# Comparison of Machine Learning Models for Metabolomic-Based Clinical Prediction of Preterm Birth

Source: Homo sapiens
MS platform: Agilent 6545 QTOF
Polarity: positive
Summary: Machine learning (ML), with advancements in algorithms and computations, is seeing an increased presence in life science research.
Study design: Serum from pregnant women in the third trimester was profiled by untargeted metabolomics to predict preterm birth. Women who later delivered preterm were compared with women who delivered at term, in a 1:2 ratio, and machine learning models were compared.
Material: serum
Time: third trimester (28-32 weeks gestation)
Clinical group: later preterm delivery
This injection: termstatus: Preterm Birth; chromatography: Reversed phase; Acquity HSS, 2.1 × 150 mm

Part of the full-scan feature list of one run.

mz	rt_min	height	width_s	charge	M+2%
738.503	10.59	5.3e2	12	-	-
592.378	10.60	1.7e3	14	-	-
397.197	10.60	5.0e2	4	-	-
593.381	10.61	4.4e2	11	-	-
317.207	10.63	9.2e2	4	-	-
592.880	10.63	1.0e3	13	-	-
399.198	10.64	1.8e3	4	1	-
367.187	10.64	5.2e2	3	-	-
335.181	10.64	1.2e3	4	-	-
361.234	10.64	6.4e2	4	-	-
449.286	10.64	4.8e2	3	-	-
405.260	10.64	4.6e2	3	-	-
236.164	10.65	2.0e3	3	1	-
475.807	10.65	1.7e3	11	-	-
101.950	10.65	1.5e3	62	-	-
589.901	10.65	5.6e2	14	-	-
262.143	10.65	2.3e3	3	1	-
399.249	10.65	1.3e3	4	-	-
464.312	10.65	7.7e2	6	-	-
259.064	10.65	5.3e2	3	-	-
300.090	10.65	4.7e2	3	-	-
296.152	10.66	6.9e2	2	-	-
161.096	10.66	6.5e2	4	-	-
444.307	10.66	4.5e2	2	-	-
199.094	10.66	2.2e3	4	2	-
142.976	10.66	1.2e3	63	-	-
472.827	10.67	8.6e2	13	-	-
299.197	10.69	4.4e2	9	-	-
571.367	10.69	4.6e2	14	-	-
283.224	10.70	1.6e3	4	-	-
311.197	10.71	6.2e2	8	-	-
693.474	10.73	1.4e3	10	-	-
567.887	10.73	6.4e2	13	-	-
371.275	10.74	8.5e2	16	-	-
450.814	10.74	6.6e2	11	-	-
570.365	10.74	1.9e3	13	2	-
694.477	10.74	4.9e2	11	-	-
453.292	10.75	2.7e3	12	1	-
397.197	10.76	5.7e2	4	-	-
124.964	10.76	7.5e2	186	-	-
331.187	10.77	2.1e3	4	1	-
453.793	10.77	1.3e3	10	-	-
127.072	10.78	5.2e2	78	-	-
567.349	10.79	4.8e2	5	-	-
281.171	10.79	1.3e3	4	-	-
343.223	10.79	5.3e2	12	-	-
335.124	10.80	1.4e3	4	-	-
367.187	10.80	1.4e3	5	1	-
69.994	10.81	2.7e3	115	-	-
546.375	10.81	4.4e2	12	-	-
378.320	10.81	7.9e2	4	-	-
549.355	10.81	4.9e2	14	-	-
85.941	10.82	4.7e2	11	-	-
383.276	10.82	8.4e2	4	-	-
545.874	10.82	7.0e2	12	-	-
665.425	10.82	6.1e2	14	-	-
548.854	10.83	1.4e3	11	-	-
508.374	10.84	5.2e2	9	-	-
295.166	10.85	1.1e3	4	-	-
409.197	10.85	2.7e3	4	1	-
92.006	10.85	5.3e2	114	-	-
277.213	10.86	5.0e2	12	-	-
548.352	10.86	2.4e3	12	-	-
643.913	10.87	6.4e2	12	-	-
431.278	10.87	1.6e3	12	-	-
649.448	10.89	8.2e2	9	-	-
431.780	10.90	8.5e2	10	-	-
314.304	10.90	6.4e2	4	-	-
269.246	10.90	4.7e2	3	-	-
331.187	10.91	1.8e3	3	1	-
354.263	10.91	5.4e2	2	-	-
313.213	10.91	5.2e2	15	-	-
329.207	10.91	5.2e2	3	-	-
495.292	10.92	2.6e3	2	1	-
339.157	10.92	1.9e3	4	1	36
643.412	10.92	7.2e2	14	-	-
839.568	10.92	5.9e2	10	-	-
369.127	10.92	5.7e2	2	-	-
239.131	10.92	5.0e2	4	-	-
57.069	10.93	4.8e2	4	-	-
428.801	10.93	4.6e2	6	-	-
523.861	10.94	6.9e2	13	-	-
324.216	10.95	3.1e3	4	1	-
526.339	10.95	2.2e3	14	2	-
409.197	10.96	3.2e3	5	1	-
411.092	10.96	1.3e3	4	-	-
200.083	10.97	5.0e2	5	-	-
524.363	10.97	4.9e2	11	-	-
412.093	10.97	4.8e2	3	-	-
205.085	10.97	4.4e2	4	-	-
635.432	10.98	4.6e2	3	-	-
295.166	10.99	4.5e2	3	-	-
315.228	11.00	5.1e2	10	-	-
621.399	11.00	9.8e2	14	-	-
591.406	11.01	7.2e2	4	-	-
621.900	11.02	6.4e2	14	-	-
354.262	11.02	5.7e2	5	-	-
795.542	11.03	5.8e2	12	1	-
353.208	11.04	1.3e3	3	1	-
547.380	11.05	1.1e3	4	-	-
409.265	11.05	9.6e2	11	-	-
503.354	11.06	1.9e3	4	-	-
504.827	11.06	1.1e3	13	2	-
501.848	11.06	7.0e2	13	-	-
327.229	11.07	2.0e3	3	1	-
331.223	11.08	1.3e3	5	-	-
504.326	11.08	2.1e3	12	-	-
459.328	11.09	3.0e3	4	1	-
409.767	11.10	4.7e2	10	-	-
182.961	11.11	5.0e2	103	-	-
599.386	11.13	1.2e3	12	2	-
186.584	11.13	9.7e2	3	-	-
297.239	11.13	8.8e2	10	-	-
751.516	11.19	5.9e2	10	-	-
479.835	11.21	5.8e2	13	-	-
361.177	11.21	2.2e3	6	1	-
483.322	11.21	5.9e2	6	-	-
482.317	11.22	2.5e3	8	2	-
545.307	11.22	6.5e2	4	-	-
70.991	11.24	1.3e3	109	-	-
577.875	11.24	6.9e2	13	2	-
577.373	11.26	1.2e3	13	-	-
373.234	11.26	5.6e2	5	-	-
349.177	11.28	1.7e3	4	1	-
385.167	11.30	7.2e2	4	-	-
439.188	11.32	1.4e3	4	1	41
211.112	11.32	6.9e2	4	-	-
190.599	11.32	4.9e2	3	-	-
301.213	11.32	4.4e2	8	-	-
460.299	11.33	1.1e3	12	-	-
361.176	11.34	2.2e3	8	-	-
555.360	11.34	1.1e3	12	2	-
92.503	11.34	6.0e2	35	-	-
460.801	11.35	5.5e2	10	-	-
391.187	11.36	1.3e3	5	-	-
362.179	11.36	5.5e2	8	-	-
552.882	11.38	4.5e2	9	-	-
650.419	11.39	4.4e2	13	-	-
271.166	11.42	4.7e2	3	-	-
649.448	11.42	4.4e2	4	-	-
605.422	11.44	6.0e2	6	-	-
336.289	11.45	4.5e2	3	-	-
327.228	11.46	1.5e3	4	-	-
201.976	11.47	1.2e3	93	-	-
321.239	11.48	6.2e2	3	-	-
561.396	11.49	6.3e2	6	-	-
533.347	11.50	9.0e2	12	2	-
303.231	11.50	6.0e2	5	-	-
353.172	11.50	5.9e2	3	-	-
325.212	11.50	1.3e3	5	1	-
223.988	11.51	5.6e2	54	-	-
315.228	11.51	5.5e2	10	-	-
348.288	11.51	5.3e2	4	-	-
517.369	11.53	7.4e2	6	-	-
628.407	11.53	4.8e2	14	-	-
473.343	11.54	6.4e2	6	-	-
233.190	11.54	6.1e2	4	-	-
438.286	11.55	5.7e2	15	2	-
429.317	11.56	6.7e2	6	-	-
203.971	11.58	5.0e2	105	-	-
606.393	11.60	4.5e2	16	-	-
325.200	11.61	5.7e2	3	-	-
513.506	11.61	5.7e2	5	-	-
511.334	11.63	8.3e2	12	-	-
512.502	11.63	2.0e3	5	-	-
331.223	11.64	5.1e2	4	-	-
425.213	11.65	5.0e2	4	-	-
511.835	11.66	5.6e2	11	-	-
228.232	11.68	1.2e3	4	-	-
311.218	11.69	1.3e3	4	-	-
549.338	11.71	7.4e2	3	-	-
584.380	11.72	4.5e2	13	-	-
473.343	11.72	4.6e2	3	-	-
101.071	11.74	4.5e2	50	-	-
127.072	11.75	4.8e2	18	-	-
297.239	11.75	2.3e3	4	1	-
429.317	11.75	6.4e2	4	-	-
315.228	11.76	1.8e3	4	1	-
341.265	11.76	1.1e3	4	-	-
385.292	11.76	5.8e2	3	-	-
371.173	11.76	5.3e2	4	-	-
595.416	11.77	6.0e2	3	-	-
199.169	11.78	2.5e3	3	1	-
111.117	11.78	2.0e3	3	-	-
332.278	11.78	1.2e3	6	-	-
489.321	11.79	5.3e2	14	2	-
313.234	11.83	1.7e3	4	-	-
336.309	11.83	5.8e2	3	-	-
145.985	11.92	4.5e2	73	-	-
335.150	11.92	9.8e2	4	-	-
391.175	11.93	5.6e2	4	-	-
473.286	11.93	1.4e3	4	1	-
467.307	11.95	5.0e2	7	-	-
466.533	11.95	1.2e3	6	1	-
103.955	11.97	2.5e3	90	-	-
355.281	11.98	1.4e3	7	1	-
311.255	11.99	2.4e3	7	-	-
105.953	12.00	1.0e3	78	-	-
540.534	12.02	2.8e3	6	1	-
619.438	12.02	5.0e2	6	-	-
